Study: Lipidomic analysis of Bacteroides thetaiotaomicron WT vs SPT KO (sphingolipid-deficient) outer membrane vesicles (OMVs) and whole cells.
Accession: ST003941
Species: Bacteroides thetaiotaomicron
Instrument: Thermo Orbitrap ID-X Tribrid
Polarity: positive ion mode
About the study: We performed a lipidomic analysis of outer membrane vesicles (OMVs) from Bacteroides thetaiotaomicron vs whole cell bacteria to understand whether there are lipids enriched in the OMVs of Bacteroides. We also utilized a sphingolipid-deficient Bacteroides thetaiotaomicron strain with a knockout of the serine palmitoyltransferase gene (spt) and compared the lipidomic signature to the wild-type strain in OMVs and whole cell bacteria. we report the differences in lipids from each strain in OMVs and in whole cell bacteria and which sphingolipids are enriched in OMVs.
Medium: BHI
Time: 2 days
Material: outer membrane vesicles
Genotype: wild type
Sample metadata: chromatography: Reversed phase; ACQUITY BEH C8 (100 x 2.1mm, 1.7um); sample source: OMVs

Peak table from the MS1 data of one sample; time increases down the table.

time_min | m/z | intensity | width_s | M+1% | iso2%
0.34 | 278.233 | 8.0e4 | 6 | - | -
0.35 | 224.128 | 1.4e5 | 7 | - | -
0.38 | 260.222 | 5.5e4 | 6 | - | -
0.41 | 303.214 | 1.1e5 | 2 | - | -
0.41 | 284.172 | 1.1e5 | 2 | - | -
0.41 | 308.218 | 8.7e4 | 3 | 13 | -
0.42 | 294.167 | 2.9e5 | 2 | 12 | -
0.42 | 374.276 | 2.6e5 | 2 | - | -
0.42 | 285.203 | 2.4e5 | 2 | 11 | -
0.42 | 409.231 | 9.9e4 | 2 | - | -
0.42 | 320.218 | 7.7e4 | 2 | - | -
0.42 | 402.282 | 6.7e4 | 2 | - | -
0.42 | 476.231 | 5.4e4 | 2 | - | -
0.42 | 303.177 | 3.3e5 | 2 | - | -
0.42 | 357.250 | 3.3e5 | 2 | - | -
0.42 | 288.143 | 2.0e5 | 2 | - | -
0.42 | 277.137 | 1.7e5 | 2 | - | -
0.43 | 369.250 | 1.5e5 | 2 | - | -
0.43 | 272.172 | 1.2e5 | 4 | - | -
0.43 | 276.167 | 9.3e4 | 2 | - | -
0.43 | 325.159 | 5.3e4 | 2 | - | -
0.43 | 244.166 | 5.0e4 | 3 | - | -
0.44 | 306.116 | 1.6e5 | 2 | - | -
0.44 | 271.152 | 1.4e5 | 2 | - | -
0.44 | 290.145 | 1.1e5 | 2 | - | -
0.44 | 302.938 | 9.1e4 | 1 | - | -
0.44 | 894.363 | 8.6e4 | 2 | - | -
0.44 | 244.140 | 3.2e5 | 2 | - | -
0.44 | 285.167 | 1.7e5 | 2 | - | -
0.44 | 416.298 | 1.5e5 | 2 | - | -
0.44 | 329.193 | 1.1e5 | 4 | - | -
0.44 | 527.159 | 9.8e4 | 2 | - | -
0.44 | 373.157 | 8.3e4 | 1 | - | -
0.45 | 365.106 | 2.7e5 | 2 | - | -
0.45 | 331.209 | 2.5e5 | 2 | - | -
0.46 | 775.491 | 3.4e5 | 1 | - | -
0.46 | 779.485 | 3.4e5 | 1 | - | -
0.46 | 428.700 | 3.3e5 | 1 | - | -
0.46 | 774.529 | 3.3e5 | 1 | - | -
0.46 | 760.624 | 3.0e5 | 2 | - | -
0.46 | 764.618 | 2.9e5 | 2 | - | -
0.46 | 486.658 | 2.8e5 | 1 | - | -
0.46 | 314.779 | 2.7e5 | 1 | - | -
0.46 | 786.437 | 2.4e5 | 1 | - | -
0.46 | 798.417 | 2.3e5 | 1 | - | -
0.46 | 778.449 | 2.2e5 | 1 | - | -
0.46 | 494.647 | 2.1e5 | 1 | - | -
0.46 | 763.583 | 2.0e5 | 1 | - | -
0.46 | 768.538 | 1.9e5 | 1 | - | -
0.46 | 781.482 | 1.9e5 | 1 | - | -
0.46 | 251.114 | 1.9e5 | 2 | - | -
0.46 | 776.526 | 1.9e5 | 1 | - | -
0.46 | 796.420 | 1.8e5 | 1 | - | -
0.46 | 898.360 | 1.8e5 | 1 | - | -
0.46 | 771.571 | 1.8e5 | 1 | - | -
0.46 | 376.732 | 1.7e5 | 1 | - | -
0.46 | 840.401 | 1.7e5 | 1 | - | -
0.46 | 800.414 | 1.7e5 | 1 | - | -
0.46 | 900.357 | 1.7e5 | 1 | - | -
0.46 | 956.319 | 1.7e5 | 2 | - | -
0.46 | 773.493 | 1.6e5 | 1 | - | -
0.46 | 842.399 | 1.6e5 | 1 | - | -
0.46 | 958.316 | 1.6e5 | 1 | - | -
0.46 | 504.629 | 1.5e5 | 1 | - | -
0.46 | 960.313 | 1.4e5 | 1 | - | -
0.46 | 448.668 | 1.3e5 | 1 | - | -
0.46 | 793.462 | 1.3e5 | 1 | - | -
0.46 | 788.506 | 1.2e5 | 1 | - | -
0.46 | 896.363 | 1.2e5 | 1 | - | -
0.46 | 260.815 | 1.2e5 | 1 | - | -
0.46 | 954.322 | 1.2e5 | 1 | - | -
0.46 | 795.459 | 1.2e5 | 1 | - | -
0.46 | 791.465 | 1.1e5 | 1 | - | -
0.46 | 838.405 | 1.1e5 | 1 | - | -
0.46 | 388.712 | 1.1e5 | 1 | - | -
0.46 | 902.353 | 1.0e5 | 2 | - | -
0.46 | 790.503 | 1.0e5 | 1 | - | -
0.46 | 253.130 | 1.0e5 | 3 | - | -
0.46 | 794.423 | 9.8e4 | 1 | - | -
0.46 | 1016.275 | 9.4e4 | 1 | - | -
0.46 | 844.396 | 9.0e4 | 1 | - | -
0.46 | 962.310 | 9.0e4 | 1 | - | -
0.46 | 1014.278 | 8.8e4 | 1 | - | -
0.46 | 724.485 | 8.7e4 | 1 | - | -
0.46 | 1308.064 | 8.4e4 | 2 | - | -
0.46 | 773.568 | 8.4e4 | 1 | - | -
0.46 | 1018.271 | 8.1e4 | 2 | - | -
0.46 | 974.289 | 7.2e4 | 1 | - | -
0.46 | 914.335 | 6.9e4 | 2 | - | -
0.46 | 976.287 | 6.7e4 | 2 | - | -
0.46 | 245.161 | 5.7e4 | 2 | - | -
0.46 | 970.296 | 5.3e4 | 1 | - | -
0.46 | 284.134 | 1.9e5 | 2 | - | -
0.46 | 274.151 | 7.6e4 | 2 | - | -
0.46 | 304.161 | 6.8e4 | 2 | - | -
0.46 | 245.113 | 5.2e4 | 3 | - | -
0.47 | 274.187 | 1.7e5 | 3 | - | -
0.47 | 345.188 | 1.6e5 | 2 | - | -
0.47 | 411.217 | 1.6e5 | 2 | 39 | -
0.47 | 357.188 | 1.5e5 | 2 | 17 | -
0.47 | 244.079 | 1.2e5 | 3 | - | -
0.47 | 422.208 | 1.2e5 | 2 | - | -
0.47 | 414.210 | 7.6e4 | 2 | - | -
0.47 | 260.197 | 7.5e4 | 2 | - | -
0.47 | 313.175 | 6.9e4 | 2 | - | -
0.47 | 324.166 | 6.9e4 | 2 | - | -
0.47 | 373.183 | 6.8e4 | 3 | - | -
0.47 | 343.161 | 5.8e4 | 3 | - | -
0.47 | 323.133 | 5.6e4 | 2 | - | -
0.47 | 308.122 | 5.1e4 | 2 | - | -
0.47 | 365.143 | 5.0e4 | 3 | - | -
0.48 | 414.198 | 2.4e5 | 2 | 20 | -
0.48 | 568.273 | 2.2e5 | 3 | 23 | -
0.48 | 610.283 | 2.0e5 | 2 | 29 | -
0.48 | 446.736 | 1.9e5 | 4 | 44 | -
0.48 | 397.220 | 1.6e5 | 2 | - | -
0.48 | 586.283 | 1.2e5 | 2 | 19 | -
0.48 | 440.225 | 1.2e5 | 2 | - | -
0.48 | 436.180 | 1.1e5 | 2 | - | -
0.48 | 355.198 | 9.6e4 | 2 | - | -
0.48 | 590.255 | 9.0e4 | 2 | - | -
0.48 | 483.256 | 8.7e4 | 2 | - | -
0.48 | 286.140 | 8.7e4 | 4 | - | -
0.48 | 485.236 | 8.4e4 | 4 | - | -
0.48 | 383.204 | 8.4e4 | 4 | - | -
0.48 | 226.119 | 8.3e4 | 3 | - | -
0.48 | 511.262 | 8.2e4 | 2 | - | -
0.48 | 632.265 | 7.3e4 | 2 | - | -
0.48 | 266.111 | 6.9e4 | 4 | - | -
0.48 | 524.780 | 6.5e4 | 2 | - | -
0.48 | 257.101 | 6.3e4 | 2 | - | -
0.48 | 625.294 | 5.6e4 | 2 | - | -
0.48 | 556.320 | 5.3e4 | 2 | - | -
0.48 | 223.069 | 5.1e4 | 4 | - | -
0.48 | 470.236 | 4.8e4 | 2 | - | -
0.48 | 345.225 | 1.4e5 | 7 | - | -
0.48 | 533.233 | 8.7e4 | 4 | 20 | -
0.48 | 357.177 | 7.8e4 | 3 | - | -
0.48 | 402.199 | 6.4e4 | 3 | - | -
0.48 | 245.150 | 5.7e4 | 3 | - | -
0.48 | 371.240 | 5.1e4 | 3 | - | -
0.49 | 280.139 | 1.0e5 | 3 | 14 | -
0.49 | 265.080 | 9.2e4 | 3 | - | -
0.49 | 284.099 | 8.4e4 | 2 | - | -
0.49 | 450.160 | 7.2e4 | 3 | - | -
0.49 | 326.182 | 6.3e4 | 4 | - | -
0.49 | 398.204 | 6.1e4 | 4 | - | -
0.49 | 237.135 | 5.8e4 | 3 | - | -
0.49 | 612.299 | 5.1e4 | 6 | - | -
0.49 | 280.166 | 5.0e4 | 2 | - | -
0.50 | 262.129 | 1.4e5 | 2 | - | -
0.50 | 243.098 | 1.2e5 | 3 | - | -
0.50 | 243.134 | 9.9e4 | 3 | - | -
0.50 | 428.178 | 8.3e4 | 3 | - | -
0.50 | 225.087 | 7.0e4 | 2 | - | -
0.50 | 333.116 | 5.1e4 | 4 | - | -
0.50 | 226.155 | 3.5e5 | 4 | 13 | -
0.50 | 227.103 | 8.6e4 | 4 | - | -
0.50 | 226.045 | 7.7e4 | 4 | - | -
0.50 | 428.214 | 5.1e4 | 4 | - | -
0.51 | 511.251 | 2.3e5 | 4 | 22 | -
0.51 | 301.129 | 1.2e5 | 4 | 16 | -
0.51 | 387.272 | 9.3e4 | 5 | 22 | -
0.51 | 295.140 | 5.6e4 | 3 | - | -
0.51 | 383.193 | 5.5e4 | 4 | - | -
0.51 | 204.063 | 5.0e4 | 2 | - | -
0.52 | 440.214 | 1.8e5 | 3 | 19 | -
0.52 | 260.160 | 1.4e5 | 3 | - | -
0.52 | 306.081 | 1.0e5 | 4 | - | -
0.52 | 389.240 | 1.0e5 | 4 | 19 | -
0.52 | 469.204 | 1.0e5 | 3 | 19 | -
0.52 | 292.166 | 9.0e4 | 4 | - | -
0.52 | 527.246 | 8.2e4 | 4 | - | -
0.52 | 282.142 | 5.5e4 | 4 | - | -
0.52 | 255.158 | 5.3e4 | 4 | - | -
0.52 | 272.160 | 1.0e5 | 3 | - | -
0.52 | 474.196 | 8.7e4 | 2 | - | -
0.52 | 491.186 | 8.1e4 | 4 | - | -
0.52 | 452.214 | 7.3e4 | 4 | - | -
0.52 | 314.182 | 6.4e4 | 4 | - | -
0.53 | 234.085 | 2.2e5 | 2 | - | -
0.53 | 375.224 | 1.7e5 | 4 | 22 | -
0.53 | 357.213 | 1.6e5 | 3 | 20 | -
0.54 | 412.183 | 2.0e5 | 3 | 19 | -
0.54 | 434.165 | 1.5e5 | 3 | 17 | -
0.54 | 456.147 | 6.8e4 | 3 | - | -
0.54 | 228.171 | 5.9e4 | 3 | - | -
0.54 | 385.220 | 9.3e4 | 4 | - | -
0.54 | 290.086 | 8.1e4 | 2 | - | -
0.55 | 513.230 | 9.8e4 | 3 | 25 | -
0.55 | 535.212 | 9.5e4 | 3 | 25 | -
0.56 | 582.288 | 2.2e5 | 2 | 24 | -
0.56 | 366.214 | 2.1e5 | 4 | 18 | -
0.56 | 248.101 | 1.6e5 | 2 | - | -
0.56 | 604.270 | 1.2e5 | 4 | 23 | -
0.56 | 308.122 | 1.0e5 | 4 | - | -
0.56 | 373.219 | 7.9e4 | 3 | - | -
0.56 | 407.229 | 7.7e4 | 3 | 22 | -
0.56 | 369.225 | 6.8e4 | 2 | - | -
0.56 | 288.149 | 6.5e4 | 2 | - | -
